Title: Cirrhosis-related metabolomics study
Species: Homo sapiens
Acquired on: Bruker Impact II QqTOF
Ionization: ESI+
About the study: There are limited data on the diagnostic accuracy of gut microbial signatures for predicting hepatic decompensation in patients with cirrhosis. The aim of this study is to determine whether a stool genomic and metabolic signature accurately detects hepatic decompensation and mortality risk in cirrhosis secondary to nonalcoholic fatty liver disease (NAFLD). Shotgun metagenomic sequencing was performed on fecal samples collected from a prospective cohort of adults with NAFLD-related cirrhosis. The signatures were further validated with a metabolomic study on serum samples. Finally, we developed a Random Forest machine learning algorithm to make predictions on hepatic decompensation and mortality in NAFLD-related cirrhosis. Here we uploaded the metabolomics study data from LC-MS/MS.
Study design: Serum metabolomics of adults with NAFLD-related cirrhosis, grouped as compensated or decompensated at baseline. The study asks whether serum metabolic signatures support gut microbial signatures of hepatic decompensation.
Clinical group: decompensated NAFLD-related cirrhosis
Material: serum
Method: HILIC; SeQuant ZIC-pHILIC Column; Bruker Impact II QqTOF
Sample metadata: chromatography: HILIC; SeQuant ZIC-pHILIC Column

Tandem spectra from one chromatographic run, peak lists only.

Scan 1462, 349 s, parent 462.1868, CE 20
m/z	intensity
448.3058	25
430.2951	54
412.2859	100
337.2545	33
319.2425	9
314.1587	9
313.1551	8
301.1163	15
299.1377	14
269.1307	10
76.0391	8

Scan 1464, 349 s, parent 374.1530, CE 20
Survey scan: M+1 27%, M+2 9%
m/z	intensity
374.1516	100
357.1460	8
356.1399	42

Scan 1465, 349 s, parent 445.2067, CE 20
m/z	intensity
430.2949	40
414.2988	40
412.2817	38
313.1546	26
300.1419	27
299.1396	100
287.1378	62

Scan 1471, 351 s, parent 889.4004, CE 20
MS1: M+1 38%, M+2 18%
m/z	intensity
889.3986	80
605.2693	6
604.2717	38
603.2677	100
592.2720	20
591.2682	63
573.2606	7
431.1812	5
428.2423	7
427.2348	30
299.1399	15

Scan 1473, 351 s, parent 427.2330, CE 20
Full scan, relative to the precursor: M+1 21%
m/z	intensity
427.2356	100
412.2807	7
393.2423	8
314.1581	6
313.2732	6
313.1544	28
301.1168	8
300.1698	10
299.1395	13
283.1434	6
282.1332	19
281.1284	100
255.1510	9
241.1333	11
148.0608	13
84.0801	6

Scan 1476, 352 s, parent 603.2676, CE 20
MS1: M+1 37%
m/z	intensity
603.2678	100
601.2672	42
583.2557	7
303.1300	7
299.1385	15
282.1324	8
281.1294	34

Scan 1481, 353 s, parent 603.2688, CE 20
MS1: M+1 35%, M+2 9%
m/z	intensity
603.2665	100
601.2668	38
585.2521	6
323.1463	6
301.1186	8
299.1368	11
282.1326	14
281.1278	41

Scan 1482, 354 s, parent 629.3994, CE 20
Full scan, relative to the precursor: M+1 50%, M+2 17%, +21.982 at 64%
m/z	intensity
629.4025	47
615.3746	10
613.3896	7
613.2285	9
612.3789	17
597.3572	8
579.3529	15
575.3538	7
561.3450	13
453.3619	9
451.3236	23
450.3224	58
435.3126	11
434.3289	13
433.3161	20
432.3121	70
417.3361	14
416.3130	11
415.3041	36
414.3012	100
403.3234	21
400.3310	9
399.3251	21
385.3102	20
383.3329	9
381.3141	13
345.1430	28
299.1376	12
297.1219	9

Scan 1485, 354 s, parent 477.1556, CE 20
m/z	intensity
477.1594	26
475.1719	100
461.1948	15
459.1400	17
457.1656	16
339.2870	29
338.2754	17
337.2733	62
314.1517	17
301.1175	23
299.1394	30
283.1060	29
255.1140	29

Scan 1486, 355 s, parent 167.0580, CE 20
m/z	intensity
167.0579	100
124.0513	49

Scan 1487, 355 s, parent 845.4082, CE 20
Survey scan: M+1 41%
m/z	intensity
845.4124	69
843.2868	13
585.2720	16
560.2844	30
559.2765	100
547.2765	41
544.3431	14
299.1385	61

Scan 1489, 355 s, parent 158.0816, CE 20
m/z	intensity
112.0767	43
70.0651	100

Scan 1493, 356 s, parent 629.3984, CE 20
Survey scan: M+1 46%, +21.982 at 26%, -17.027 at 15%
m/z	intensity
629.4003	43
615.3771	11
613.3779	6
613.2321	6
612.3768	15
597.3604	13
579.3552	16
561.3477	14
452.3246	6
451.3246	17
450.3215	76
439.3377	7
434.3213	7
433.3145	25
432.3111	65
421.3289	8
417.3341	5
416.3139	10
415.3038	29
414.3012	100
404.3206	5
403.3214	28
399.3289	11
385.3078	28
383.3282	5
381.3158	5
345.1426	18
299.1372	8
89.0601	5

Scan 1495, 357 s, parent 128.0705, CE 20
m/z	intensity
100.0754	100
73.0649	81

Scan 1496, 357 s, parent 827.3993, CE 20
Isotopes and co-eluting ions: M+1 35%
m/z	intensity
825.2861	6
761.3074	5
760.2897	12
759.2909	13
713.3406	7
712.3370	14
603.2672	6
597.2712	7
591.2741	5
586.2745	5
585.2757	23
415.2064	10
414.2025	27
300.1414	22
299.1389	100

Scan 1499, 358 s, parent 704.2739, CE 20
m/z	intensity
704.2753	17
702.5638	8
701.5718	9
585.2708	13
418.1451	10
300.1408	9
299.1387	44
185.0773	8
184.0737	100
133.0855	6

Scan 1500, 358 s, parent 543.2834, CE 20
m/z	intensity
526.3352	9
432.3124	9
414.3026	19
349.2378	7
331.2275	22
271.2057	9
184.0742	100
159.0279	8
104.1071	87

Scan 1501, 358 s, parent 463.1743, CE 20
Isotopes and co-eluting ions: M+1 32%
m/z	intensity
461.1912	11
450.3244	23
448.3087	16
445.1605	9
432.3120	57
430.2967	46
414.3009	100
412.2859	43
339.2704	17
337.2566	17
283.1075	8
255.1149	7
158.0814	8
76.0395	12

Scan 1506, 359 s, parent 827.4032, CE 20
m/z	intensity
827.3983	4
825.2871	4
761.3079	3
760.2975	4
759.2919	7
713.3429	7
712.3351	15
603.2698	3
598.2741	3
597.2704	9
586.2759	9
585.2708	21
415.2076	8
414.2027	30
301.1444	3
300.1425	13
299.1387	100

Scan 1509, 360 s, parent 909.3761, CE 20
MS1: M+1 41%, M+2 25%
m/z	intensity
909.3833	100
603.2708	17
497.3424	32
496.3405	79
494.3280	18
463.1732	24
299.1394	67

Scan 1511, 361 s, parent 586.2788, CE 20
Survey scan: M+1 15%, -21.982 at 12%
m/z	intensity
586.2725	100
584.2618	27
475.1702	17
374.2749	13
373.2742	24
358.2829	12
357.2782	49
355.2634	23
300.1448	15
299.1397	47

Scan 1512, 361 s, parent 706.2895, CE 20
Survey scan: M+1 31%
m/z	intensity
706.2910	24
704.5782	29
704.2750	20
703.5777	43
586.2774	13
585.2715	34
420.1589	13
418.1431	11
300.1416	22
299.1388	62
184.0743	100

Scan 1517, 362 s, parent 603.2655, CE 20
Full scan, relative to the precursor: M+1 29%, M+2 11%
m/z	intensity
603.2679	100
601.2667	14
475.1748	4
372.2899	3
323.1454	4
299.1377	3
282.1288	4
281.1275	29

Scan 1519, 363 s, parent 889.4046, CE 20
m/z	intensity
889.3989	86
605.2762	9
604.2696	37
603.2672	100
593.2733	4
592.2715	19
591.2670	58
573.2596	8
299.1390	16

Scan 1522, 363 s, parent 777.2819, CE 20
m/z	intensity
775.3162	20
761.3065	7
759.2894	12
496.3434	14
491.1698	8
480.1695	13
479.1676	47
477.1871	11
477.1541	9
476.1776	15
475.1726	74
461.1552	18
314.1563	7
313.1538	22
303.1364	11
300.1426	16
299.1385	100

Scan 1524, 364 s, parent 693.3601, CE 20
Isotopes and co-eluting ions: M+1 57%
m/z	intensity
693.3640	58
482.2911	33
465.2865	32
464.2834	100

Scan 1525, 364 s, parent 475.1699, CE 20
m/z	intensity
475.1712	100
459.1384	9
457.1632	16
337.2729	9
301.1181	7
299.1388	15
283.1039	7
241.1320	8

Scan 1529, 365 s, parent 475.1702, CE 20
m/z	intensity
475.1725	100
458.1664	7
457.1612	14
337.2714	13
299.1381	18
283.1060	8
255.1095	8
241.1353	11

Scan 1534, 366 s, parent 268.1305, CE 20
m/z	intensity
109.0766	100

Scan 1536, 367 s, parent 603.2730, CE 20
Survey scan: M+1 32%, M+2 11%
m/z	intensity
603.2679	100
601.2667	22
475.1714	10
373.2740	6
372.2900	5
301.1171	5
299.1372	6
282.1322	6
281.1279	36

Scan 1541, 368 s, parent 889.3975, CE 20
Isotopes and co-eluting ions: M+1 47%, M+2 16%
m/z	intensity
889.3976	76
887.3813	4
605.2726	8
604.2708	37
603.2673	100
593.2737	4
592.2699	19
591.2671	56
585.2631	3
573.2590	8
475.1725	3
299.1401	18

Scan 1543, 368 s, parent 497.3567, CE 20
m/z	intensity
495.3271	5
494.3282	2
479.3353	3
478.3311	7
478.1352	2
477.1506	2
463.1754	1
460.1301	3
459.1434	2
313.2747	3
301.1194	2
284.0904	2
283.1085	2
258.1111	3
256.0970	1
255.1130	1
185.0771	7
184.0739	100
125.0007	2
105.1108	4
104.1075	82
86.0970	4

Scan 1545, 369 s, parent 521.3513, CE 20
m/z	intensity
521.3448	34
507.0469	1
504.3434	4
503.3317	2
502.3316	4
337.2727	1
258.1101	2
185.0770	6
184.0740	100
125.0016	2
105.1105	5
104.1072	80
86.0962	5
81.0333	12

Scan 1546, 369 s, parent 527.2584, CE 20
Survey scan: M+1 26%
m/z	intensity
525.3753	54
524.3712	50
509.0499	9
299.1374	12
230.1217	9
229.1181	78
184.0739	40
104.1075	32
82.0375	12
81.0336	100

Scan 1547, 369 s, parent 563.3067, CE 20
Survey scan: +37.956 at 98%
m/z	intensity
448.3089	91
430.2970	79
412.2863	100

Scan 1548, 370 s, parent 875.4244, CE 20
m/z	intensity
875.4146	81
590.2895	45
589.2862	100
577.2889	43
559.2774	37
299.1398	52

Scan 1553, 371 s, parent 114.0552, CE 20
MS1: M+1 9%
m/z	intensity
72.0452	100

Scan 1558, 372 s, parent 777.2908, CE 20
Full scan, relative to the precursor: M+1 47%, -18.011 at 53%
m/z	intensity
777.2988	94
775.3187	16
759.2869	8
496.3392	15
491.1671	9
480.1662	10
479.1672	38
477.1861	13
477.1532	7
476.1751	29
475.1716	100
461.1595	11
313.1544	19
303.1331	14
300.1420	16
299.1385	83

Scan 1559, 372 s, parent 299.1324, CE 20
m/z	intensity
284.1150	28
283.1092	22
272.1465	14
271.1434	54
257.1272	21
256.1181	14
255.1125	100
241.0966	9
240.1237	22
240.0900	10
239.1162	21
227.1181	30
227.0815	10
226.1097	11
225.1029	25
212.1305	24
211.1240	11
169.0610	25
137.0345	15

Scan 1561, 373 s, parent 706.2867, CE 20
m/z	intensity
706.2866	34
704.5778	25
704.2795	12
703.5746	51
586.2716	17
585.2722	36
420.1593	28
300.1423	13
299.1389	73
185.0768	10
184.0736	100
